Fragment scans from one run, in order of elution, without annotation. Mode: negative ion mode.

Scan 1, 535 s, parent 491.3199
```text
447.348:2
491.320:100
```

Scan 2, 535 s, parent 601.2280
```text
124.925:100
126.904:9
126.922:59
269.249:6
271.228:15
```

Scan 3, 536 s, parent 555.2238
```text
301.214:74
492.320:100
```

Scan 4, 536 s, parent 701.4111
```text
126.905:14
137.096:8
149.059:10
163.078:18
167.071:87
181.086:34
253.093:17
255.234:100
256.234:11
256.239:13
403.163:15
417.175:10
491.321:14
641.392:27
641.567:8
642.386:10
642.575:10
643.401:7
```

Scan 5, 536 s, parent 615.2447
```text
138.939:83
140.941:100
285.242:38
601.458:42
```

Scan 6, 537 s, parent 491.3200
```text
432.342:1
447.241:1
491.320:100
```

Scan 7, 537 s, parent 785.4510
```text
126.906:6
641.396:7
707.411:6
785.451:100
```

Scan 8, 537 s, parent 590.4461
```text
126.905:5
255.235:9
256.234:6
590.444:100
```

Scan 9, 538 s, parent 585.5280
```text
255.233:100
256.237:18
```

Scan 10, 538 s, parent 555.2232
```text
255.231:100
256.235:52
431.272:42
491.322:58
```

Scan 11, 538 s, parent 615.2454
```text
126.906:39
138.941:100
255.230:73
256.232:43
283.278:42
456.398:32
```

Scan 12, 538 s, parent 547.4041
```text
172.845:13
229.174:20
229.181:26
255.233:20
547.402:100
```

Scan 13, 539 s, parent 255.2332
```text
237.221:1
255.233:100
```

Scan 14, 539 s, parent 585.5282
```text
255.233:100
256.237:12
```

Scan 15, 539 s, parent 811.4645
```text
255.233:100
256.236:21
```

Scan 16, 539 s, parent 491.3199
```text
491.246:4
491.319:100
```

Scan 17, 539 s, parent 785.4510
```text
126.906:15
546.684:8
783.485:10
785.450:100
```

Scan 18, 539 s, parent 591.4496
```text
140.044:8
255.233:21
350.238:11
533.351:9
591.451:100
```

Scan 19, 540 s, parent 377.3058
```text
359.293:25
359.302:26
377.308:100
```

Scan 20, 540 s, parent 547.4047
```text
229.182:100
468.223:17
547.401:80
```

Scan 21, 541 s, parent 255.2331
```text
237.221:1
255.233:100
```

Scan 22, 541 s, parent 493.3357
```text
255.235:1
363.182:1
491.317:2
493.335:100
```

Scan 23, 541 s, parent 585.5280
```text
255.233:100
256.237:15
```

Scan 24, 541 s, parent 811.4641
```text
255.233:100
256.236:13
```

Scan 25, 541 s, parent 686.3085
```text
126.905:100
255.236:8
355.322:12
356.330:9
392.802:13
```

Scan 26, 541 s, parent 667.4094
```text
112.986:16
119.035:10
126.904:15
179.055:13
255.232:16
256.238:20
409.266:19
667.409:100
```

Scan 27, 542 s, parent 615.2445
```text
126.904:55
138.941:75
140.939:100
214.828:38
255.232:43
256.231:49
```

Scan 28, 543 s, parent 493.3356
```text
255.237:1
493.336:100
```

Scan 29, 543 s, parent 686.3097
```text
126.905:88
130.944:5
220.823:7
255.236:7
312.293:5
313.291:6
355.322:100
356.322:22
```

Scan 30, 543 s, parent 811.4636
```text
255.233:100
256.237:19
811.464:6
```

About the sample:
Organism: Asparagopsis taxiformis
Mass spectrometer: Bruker timsTOF
Run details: sampling year: 2021; material: gametophyte thalli; time: Summer; temp: 29; sample source: sample
Project: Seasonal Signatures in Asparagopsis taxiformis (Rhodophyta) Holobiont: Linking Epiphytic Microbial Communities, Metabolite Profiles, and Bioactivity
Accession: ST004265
